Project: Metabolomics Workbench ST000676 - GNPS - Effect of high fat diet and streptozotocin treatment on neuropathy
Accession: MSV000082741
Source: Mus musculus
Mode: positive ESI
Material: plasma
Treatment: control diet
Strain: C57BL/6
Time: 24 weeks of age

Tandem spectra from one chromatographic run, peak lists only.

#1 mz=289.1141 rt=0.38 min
(61.998,36)
(80.944,12)
(87.978,19)
(105.003,478)
(112.896,15)
(149.018,31)
(202.116,29)
(207.045,28)
(245.126,12)
(289.114,999)

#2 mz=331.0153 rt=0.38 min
(104.992,249)
(166.951,118)
(167.007,800)
(186.994,204)
(248.955,24)
(249.009,492)
(249.063,32)
(270.956,27)
(290.126,20)
(331.012,999)

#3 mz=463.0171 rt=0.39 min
(135.002,661)
(186.995,46)
(217.004,70)
(217.081,92)
(268.999,50)
(299.008,999)
(299.122,64)
(381.093,81)
(402.943,28)
(463.017,537)

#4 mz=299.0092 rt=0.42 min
(107.084,114)
(129.055,87)
(135.002,999)
(135.080,256)
(147.065,91)
(165.077,147)
(186.998,89)
(217.003,83)
(217.081,252)
(299.010,557)

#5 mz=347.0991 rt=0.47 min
(120.965,999)
(287.076,887)
(329.211,31)

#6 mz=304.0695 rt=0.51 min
(78.055,13)
(113.058,18)
(157.061,32)
(212.238,27)
(227.143,12)
(244.165,168)
(249.115,10)
(269.174,15)
(269.217,26)
(304.071,999)

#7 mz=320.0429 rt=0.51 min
(200.059,24)
(214.121,24)
(243.117,26)
(261.125,23)
(279.042,425)
(285.155,24)
(285.173,28)
(303.115,44)
(303.168,24)
(320.046,999)

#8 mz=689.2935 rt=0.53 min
(303.125,22)
(409.163,999)
(410.167,23)
(425.138,196)
(437.196,342)
(453.168,45)
(689.300,248)

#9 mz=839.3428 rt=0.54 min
(425.136,567)
(453.167,999)
(839.341,127)

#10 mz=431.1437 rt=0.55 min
(119.086,73)
(133.065,999)
(135.084,33)
(151.074,60)
(279.123,210)
(297.134,731)
(369.075,65)
(414.191,47)
(415.213,75)
(431.143,458)

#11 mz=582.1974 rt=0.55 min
(128.952,43)
(149.037,30)
(168.152,20)
(325.095,20)
(415.213,18)
(432.232,18)
(437.202,37)
(438.200,29)
(523.243,109)
(582.197,999)

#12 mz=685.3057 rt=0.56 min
(437.193,999)
(438.194,38)
(439.198,26)
(453.175,42)
(459.179,116)
(685.306,610)

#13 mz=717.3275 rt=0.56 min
(437.192,999)
(438.198,206)
(439.199,183)
(453.168,270)
(717.325,217)

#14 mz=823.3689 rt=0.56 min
(409.163,329)
(437.193,999)
(823.367,243)

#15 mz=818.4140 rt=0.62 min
(119.085,98)
(135.080,26)
(267.123,21)
(281.139,64)
(387.181,290)
(404.207,177)
(415.212,999)
(432.239,532)
(818.414,270)

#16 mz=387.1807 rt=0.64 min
(105.070,595)
(121.065,123)
(147.064,26)
(175.015,133)
(231.080,24)
(267.119,51)
(275.069,38)
(281.104,33)
(331.131,442)
(387.186,999)

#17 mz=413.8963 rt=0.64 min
(83.048,108)
(88.112,279)
(119.087,999)
(120.089,283)
(133.065,693)
(247.138,187)
(261.116,385)
(263.131,892)
(280.132,266)
(397.193,277)

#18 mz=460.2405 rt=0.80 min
(107.085,25)
(119.085,724)
(133.063,31)
(135.079,228)
(147.117,26)
(281.138,135)
(295.113,34)
(397.198,29)
(415.211,999)
(443.210,539)

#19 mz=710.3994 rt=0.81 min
(119.085,110)
(135.080,31)
(279.158,35)
(281.138,62)
(415.211,999)
(432.235,212)
(710.393,41)

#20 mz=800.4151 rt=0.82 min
(119.085,91)
(281.139,55)
(313.120,87)
(369.183,504)
(386.207,343)
(397.203,34)
(414.227,24)
(415.212,999)
(432.237,325)
(800.412,367)

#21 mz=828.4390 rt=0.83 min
(119.085,128)
(247.132,22)
(263.127,197)
(397.201,999)
(414.227,970)
(415.211,317)
(432.236,143)
(437.194,26)
(438.198,23)
(828.430,357)

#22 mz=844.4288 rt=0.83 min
(119.085,111)
(263.126,130)
(279.121,215)
(395.183,73)
(413.195,726)
(415.212,999)
(430.224,306)
(432.237,284)
(438.194,62)
(844.428,436)

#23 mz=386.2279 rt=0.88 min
(83.050,67)
(133.064,94)
(145.100,39)
(173.097,85)
(175.016,38)
(201.126,31)
(219.102,44)
(257.057,110)
(313.121,891)
(369.182,999)

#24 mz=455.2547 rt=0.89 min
(59.063,290)
(119.084,7)
(455.254,999)

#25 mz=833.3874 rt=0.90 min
(419.183,999)
(437.194,257)
(833.384,424)

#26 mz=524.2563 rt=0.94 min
(331.132,103)
(377.093,42)
(387.197,74)
(395.101,196)
(433.156,67)
(451.166,999)
(507.230,91)
(524.259,254)

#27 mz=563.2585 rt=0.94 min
(59.063,685)
(167.083,101)
(167.153,90)
(421.184,71)
(437.199,109)
(443.224,73)
(459.172,999)
(460.196,75)
(495.190,77)
(503.204,88)

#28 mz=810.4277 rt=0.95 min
(119.085,98)
(263.127,122)
(396.308,28)
(397.201,858)
(414.227,999)
(437.198,26)
(810.421,388)

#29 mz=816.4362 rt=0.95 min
(133.064,72)
(251.129,442)
(281.136,75)
(385.199,355)
(402.227,251)
(415.211,999)
(419.182,112)
(420.186,92)
(432.241,318)
(816.438,293)

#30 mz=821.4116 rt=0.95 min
(407.183,824)
(437.195,999)
(453.166,22)

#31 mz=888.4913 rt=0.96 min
(119.086,141)
(261.111,248)
(263.128,256)
(397.203,114)
(415.211,223)
(432.238,140)
(439.248,921)
(457.260,168)
(474.285,999)
(888.491,763)

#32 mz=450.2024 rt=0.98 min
(119.085,406)
(135.080,43)
(349.093,20)
(409.164,21)
(433.179,999)
(450.205,261)

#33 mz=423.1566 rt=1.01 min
(85.028,11)
(289.146,21)
(293.026,14)
(294.041,19)
(349.100,44)
(350.098,141)
(362.988,9)
(405.167,19)
(406.160,139)
(423.160,999)

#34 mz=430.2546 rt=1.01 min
(119.084,120)
(133.065,497)
(251.126,345)
(263.127,90)
(279.123,278)
(333.296,72)
(385.210,63)
(395.192,104)
(413.195,567)
(430.251,999)

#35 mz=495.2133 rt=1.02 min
(86.095,14)
(104.105,16)
(125.001,19)
(184.072,507)
(185.076,154)
(435.156,55)
(435.183,14)
(437.186,25)
(477.316,64)
(495.215,999)

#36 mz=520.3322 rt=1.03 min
(104.107,20)
(184.074,116)
(185.076,48)
(186.076,29)
(217.099,26)
(438.199,29)
(447.167,37)
(502.325,54)
(503.232,553)
(520.331,999)

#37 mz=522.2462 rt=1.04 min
(105.069,142)
(119.047,44)
(265.105,91)
(337.020,49)
(385.165,115)
(393.087,198)
(449.148,488)
(479.218,49)
(505.223,999)
(522.253,678)

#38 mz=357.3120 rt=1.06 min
(59.062,934)
(100.115,112)
(198.129,103)
(227.044,233)
(228.049,220)
(283.110,216)
(284.115,580)
(339.188,81)
(340.176,999)
(357.310,979)

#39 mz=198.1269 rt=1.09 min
(142.064,29)
(143.071,28)
(154.064,26)
(166.064,22)
(167.071,257)
(168.079,147)
(180.081,44)
(181.089,24)
(182.096,489)
(198.127,999)

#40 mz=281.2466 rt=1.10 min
(57.072,55)
(95.084,71)
(149.023,608)
(150.026,813)
(151.027,999)
(206.091,153)
(207.092,196)
(245.224,112)
(263.239,160)
(281.247,440)

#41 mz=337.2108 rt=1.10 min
(59.062,826)
(105.068,32)
(119.088,45)
(133.064,267)
(144.089,22)
(159.116,90)
(187.108,134)
(277.147,24)
(279.099,51)
(337.213,999)

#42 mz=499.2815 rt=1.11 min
(59.063,136)
(102.129,30)
(103.085,38)
(283.189,25)
(397.202,23)
(456.219,53)
(482.254,29)
(482.344,32)
(482.374,25)
(499.279,999)

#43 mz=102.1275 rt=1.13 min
(60.046,999)
(60.083,157)
(102.126,524)

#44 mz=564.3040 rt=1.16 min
(104.106,34)
(133.064,38)
(184.073,37)
(413.198,67)
(461.205,93)
(503.191,142)
(505.235,239)
(506.329,49)
(547.268,125)
(564.308,999)

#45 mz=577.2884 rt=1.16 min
(59.063,72)
(104.107,30)
(184.072,98)
(419.181,35)
(501.303,34)
(501.334,36)
(518.331,123)
(519.328,999)
(560.392,23)
(577.294,735)

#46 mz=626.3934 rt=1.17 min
(184.073,138)
(550.329,67)
(568.340,999)
(626.395,150)

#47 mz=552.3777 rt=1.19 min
(104.106,24)
(184.072,117)
(476.314,62)
(494.324,999)
(552.375,145)

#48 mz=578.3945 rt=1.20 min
(184.073,251)
(502.331,45)
(520.341,999)
(566.325,37)
(578.394,161)

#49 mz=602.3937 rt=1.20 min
(184.073,158)
(526.330,59)
(544.340,999)
(602.394,153)

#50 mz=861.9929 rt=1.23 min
(104.105,48)
(507.250,172)
(531.234,33)
(531.256,68)
(544.353,44)
(566.320,517)
(582.303,31)
(590.322,999)
(591.323,73)
(861.989,428)

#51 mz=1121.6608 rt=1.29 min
(520.338,39)
(542.324,39)
(544.336,43)
(566.322,75)
(568.339,61)
(590.322,99)
(1063.678,999)
(1085.657,70)
(1109.660,155)
(1121.651,555)

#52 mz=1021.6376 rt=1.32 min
(502.333,21)
(520.340,999)
(544.339,172)
(1021.628,663)

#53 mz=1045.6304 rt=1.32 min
(184.073,23)
(502.332,21)
(520.341,999)
(544.341,483)
(568.342,61)
(1045.630,766)

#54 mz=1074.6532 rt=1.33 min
(520.343,99)
(521.344,36)
(542.322,87)
(543.326,27)
(544.340,72)
(1039.681,134)
(1061.653,157)
(1062.660,52)
(1063.673,256)
(1074.654,999)

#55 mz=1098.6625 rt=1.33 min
(520.343,50)
(542.322,57)
(544.339,65)
(566.324,84)
(1040.678,518)
(1063.675,95)
(1085.661,140)
(1086.659,84)
(1087.674,245)
(1098.655,999)

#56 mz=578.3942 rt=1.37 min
(104.107,27)
(184.073,110)
(502.330,73)
(520.341,999)
(578.393,144)

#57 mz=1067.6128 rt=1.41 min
(483.248,57)
(520.339,173)
(521.344,157)
(522.346,26)
(542.321,999)
(544.338,25)
(546.355,35)
(548.356,24)
(566.321,461)
(1063.681,27)

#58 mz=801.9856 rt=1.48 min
(104.106,147)
(459.246,326)
(483.247,143)
(518.313,335)
(518.332,241)
(520.341,159)
(542.321,999)
(566.341,195)
(568.328,390)
(590.318,294)

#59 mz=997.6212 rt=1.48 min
(184.073,55)
(478.334,31)
(496.342,999)
(502.333,24)
(520.341,188)

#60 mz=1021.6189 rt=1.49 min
(184.072,59)
(496.341,718)
(497.347,20)
(502.341,49)
(518.319,163)
(519.323,106)
(520.338,999)
(526.341,23)
(542.305,21)
(544.346,166)

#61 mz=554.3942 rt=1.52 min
(104.107,28)
(184.073,203)
(478.331,86)
(496.341,999)
(554.395,144)

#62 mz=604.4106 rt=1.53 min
(184.072,110)
(528.346,50)
(546.357,999)
(604.409,178)

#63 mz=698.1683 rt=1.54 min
(518.328,125)
(521.140,141)
(540.315,41)
(594.152,66)
(594.177,178)
(595.207,47)
(638.160,999)
(656.154,46)
(656.175,96)
(680.429,29)

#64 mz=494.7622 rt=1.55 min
(104.106,229)
(124.998,66)
(165.032,51)
(184.071,999)
(229.000,299)
(435.159,165)
(476.310,382)
(477.221,303)

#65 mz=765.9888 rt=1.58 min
(459.249,200)
(518.324,999)
(519.328,31)
(765.987,301)

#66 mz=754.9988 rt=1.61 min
(104.107,28)
(184.072,49)
(459.247,179)
(478.333,43)
(496.341,750)
(497.345,25)
(518.323,999)
(519.327,33)
(754.994,148)

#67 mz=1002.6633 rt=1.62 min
(496.341,220)
(518.321,136)
(991.677,999)
(992.681,100)
(1002.663,738)

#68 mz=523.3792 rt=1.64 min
(86.097,24)
(104.107,51)
(124.999,40)
(184.072,999)
(185.075,309)
(340.292,21)
(505.349,214)
(521.693,20)

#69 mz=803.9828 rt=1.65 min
(104.107,186)
(459.239,218)
(459.268,98)
(485.263,104)
(518.320,949)
(544.350,135)
(568.348,125)
(744.446,224)
(773.977,999)
(803.986,922)

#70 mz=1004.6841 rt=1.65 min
(496.349,233)
(497.348,268)
(498.350,121)
(991.667,295)
(992.652,152)
(992.691,362)
(992.730,108)
(993.678,999)
(994.687,611)
(995.683,227)

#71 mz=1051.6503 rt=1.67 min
(496.337,75)
(497.346,48)
(518.321,240)
(519.321,89)
(992.691,94)
(993.686,999)
(1013.653,57)
(1014.655,46)
(1021.661,42)
(1039.702,73)

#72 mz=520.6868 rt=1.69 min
(104.106,255)
(184.072,863)
(459.249,154)
(460.251,223)
(461.254,999)
(485.265,119)
(496.343,303)
(497.344,80)
(502.329,230)
(518.322,371)

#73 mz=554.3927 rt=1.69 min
(104.107,29)
(184.073,126)
(478.331,85)
(496.341,999)
(554.395,134)

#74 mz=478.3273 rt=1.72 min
(229.003,35)
(230.008,27)
(377.095,27)
(405.134,25)
(419.251,42)
(433.157,46)
(435.159,22)
(436.172,114)
(461.186,196)
(478.328,999)

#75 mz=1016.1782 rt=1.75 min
(496.343,999)
(518.320,540)
(522.356,756)
(523.376,285)
(544.339,682)
(991.658,262)
(991.691,454)
(992.676,585)
(1013.663,472)
(1014.645,582)

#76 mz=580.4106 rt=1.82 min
(104.107,27)
(184.073,115)
(504.347,88)
(522.356,999)
(580.409,137)

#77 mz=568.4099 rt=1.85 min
(104.108,29)
(184.073,305)
(492.343,33)
(509.269,98)
(510.356,999)
(568.410,126)

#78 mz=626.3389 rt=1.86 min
(104.107,37)
(463.220,239)
(485.262,342)
(544.335,999)
(566.323,162)
(568.339,59)
(626.337,975)

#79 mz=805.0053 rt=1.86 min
(485.263,174)
(544.339,999)
(545.340,24)
(805.015,354)

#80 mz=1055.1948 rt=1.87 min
(485.266,22)
(522.355,117)
(523.357,58)
(532.332,36)
(533.342,31)
(544.335,118)
(545.340,83)
(1043.697,347)
(1044.708,350)
(1055.192,999)

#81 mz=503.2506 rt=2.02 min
(225.128,48)
(227.052,45)
(283.110,96)
(313.120,208)
(369.185,83)
(435.169,53)
(444.273,42)
(447.195,496)
(486.289,70)
(503.256,999)

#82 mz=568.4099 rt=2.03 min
(104.107,25)
(184.073,109)
(492.345,70)
(510.357,999)
(568.409,144)

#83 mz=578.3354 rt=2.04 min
(88.112,125)
(184.073,48)
(279.156,65)
(435.168,40)
(519.292,39)
(519.315,70)
(520.338,272)
(533.285,102)
(561.278,41)
(578.341,999)

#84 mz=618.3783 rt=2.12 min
(88.113,417)
(119.085,10)
(531.279,41)
(559.171,11)
(616.413,19)
(618.378,999)

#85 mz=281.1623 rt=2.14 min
(121.029,38)
(122.031,33)
(123.034,27)
(149.023,511)
(150.026,734)
(151.027,999)
(205.083,44)
(206.090,67)
(207.091,202)
(281.166,247)

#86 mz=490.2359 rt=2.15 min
(147.020,139)
(148.023,37)
(165.030,25)
(175.014,36)
(321.028,291)
(322.033,262)
(377.090,522)
(378.095,999)
(433.156,120)
(434.157,552)

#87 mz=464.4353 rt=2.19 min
(88.112,674)
(171.136,882)
(292.299,574)
(310.307,250)
(390.276,78)
(429.334,48)
(446.299,322)
(447.346,79)
(447.367,69)
(464.432,999)

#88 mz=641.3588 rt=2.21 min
(111.090,411)
(153.137,29)
(184.080,22)
(301.132,10)
(411.186,11)
(531.276,16)
(555.268,17)
(581.270,29)
(581.392,27)
(641.358,999)

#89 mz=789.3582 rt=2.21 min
(301.141,177)
(455.139,140)
(477.126,21)
(511.198,999)
(789.352,879)

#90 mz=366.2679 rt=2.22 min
(88.113,999)
(279.100,21)
(366.264,321)

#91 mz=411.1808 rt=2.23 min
(105.066,50)
(133.064,740)
(135.077,46)
(308.156,52)
(310.170,613)
(351.189,98)
(351.227,533)
(352.180,55)
(393.343,47)
(411.182,999)

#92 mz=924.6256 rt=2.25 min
(195.123,241)
(377.326,477)
(394.352,999)
(531.265,44)
(546.352,458)
(547.365,25)
(548.368,28)
(864.516,28)
(866.608,29)
(924.618,186)

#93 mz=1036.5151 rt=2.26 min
(119.086,27)
(397.201,60)
(506.355,35)
(531.273,999)
(546.352,172)
(547.272,52)
(547.356,126)
(548.302,585)
(976.474,57)
(1036.522,770)

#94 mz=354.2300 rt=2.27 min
(295.195,999)
(313.180,23)
(313.213,103)
(319.260,59)
(336.216,63)
(354.231,228)

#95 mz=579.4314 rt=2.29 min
(301.077,32)
(301.141,999)
(301.213,389)
(523.356,68)
(579.433,637)

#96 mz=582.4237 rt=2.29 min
(184.073,195)
(506.358,67)
(524.373,999)
(582.427,161)

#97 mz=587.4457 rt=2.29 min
(133.085,245)
(312.309,204)
(373.234,438)
(374.232,274)
(428.762,810)
(429.265,999)
(487.284,313)
(529.368,204)
(546.353,953)
(557.374,293)

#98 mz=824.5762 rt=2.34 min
(465.235,148)
(487.280,97)
(546.354,612)
(568.335,73)
(824.578,999)

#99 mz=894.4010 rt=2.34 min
(521.139,34)
(546.359,24)
(594.173,63)
(616.177,168)
(638.159,564)
(656.174,75)
(891.540,14)
(894.397,999)

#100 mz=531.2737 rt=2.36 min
(119.086,350)
(133.066,78)
(235.146,29)
(263.129,68)
(279.124,24)
(307.121,33)
(397.203,79)
(411.186,66)
(472.311,198)
(531.274,999)

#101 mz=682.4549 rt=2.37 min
(104.106,50)
(459.220,30)
(506.298,56)
(543.346,56)
(546.343,33)
(554.336,598)
(562.327,83)
(605.198,38)
(622.338,999)
(682.464,174)

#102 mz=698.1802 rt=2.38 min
(184.079,32)
(498.154,49)
(515.362,42)
(521.139,106)
(524.359,36)
(594.168,203)
(638.160,999)
(639.368,46)
(656.168,148)
(698.183,613)

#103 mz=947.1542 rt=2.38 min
(104.107,41)
(487.289,93)
(524.395,26)
(546.351,999)
(547.381,62)
(562.329,64)
(568.312,27)
(824.600,85)
(926.574,26)
(947.146,489)

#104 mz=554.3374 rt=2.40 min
(104.107,156)
(184.076,58)
(203.008,72)
(377.092,59)
(433.144,169)
(496.342,517)
(506.305,109)
(537.189,319)
(546.362,144)
(554.335,999)

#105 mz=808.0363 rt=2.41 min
(487.282,175)
(546.355,999)
(547.358,30)
(808.037,304)

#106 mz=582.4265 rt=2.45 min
(104.107,26)
(184.073,109)
(506.361,92)
(524.371,999)
(582.425,136)

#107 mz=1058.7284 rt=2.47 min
(524.369,202)
(546.352,114)
(1047.737,999)
(1048.742,79)
(1058.723,809)

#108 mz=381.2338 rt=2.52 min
(102.129,35)
(321.210,999)
(322.212,36)
(381.232,125)

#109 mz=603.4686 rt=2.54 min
(321.210,999)
(542.233,38)
(603.466,947)

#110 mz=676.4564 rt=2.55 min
(184.072,69)
(557.167,26)
(616.177,999)
(676.457,397)

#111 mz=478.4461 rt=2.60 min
(59.063,23)
(88.111,627)
(207.033,26)
(355.064,45)
(371.094,104)
(443.335,63)
(443.391,152)
(460.283,39)
(461.272,65)
(478.448,999)

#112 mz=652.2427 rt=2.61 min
(184.071,999)
(185.079,381)
(322.223,59)
(579.227,238)
(581.235,318)
(592.294,141)
(635.253,166)
(635.294,275)
(635.326,198)
(637.294,187)

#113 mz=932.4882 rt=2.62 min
(279.158,21)
(581.244,93)
(637.307,999)
(654.333,584)
(932.484,189)

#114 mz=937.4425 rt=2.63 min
(301.141,381)
(583.386,22)
(637.309,37)
(659.289,941)
(937.444,999)

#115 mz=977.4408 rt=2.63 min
(638.316,19)
(659.289,817)
(660.294,61)
(977.440,999)

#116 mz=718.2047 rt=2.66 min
(557.163,29)
(616.177,999)
(659.288,136)
(718.203,220)

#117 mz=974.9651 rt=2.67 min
(581.247,95)
(637.308,999)
(638.310,126)
(639.318,53)
(640.318,30)
(654.332,240)
(659.291,667)
(660.294,54)
(966.450,49)
(974.962,931)

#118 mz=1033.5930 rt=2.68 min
(396.318,33)
(397.295,170)
(413.320,35)
(643.291,37)
(659.291,760)
(660.288,45)
(661.298,27)
(973.519,23)
(1033.604,999)
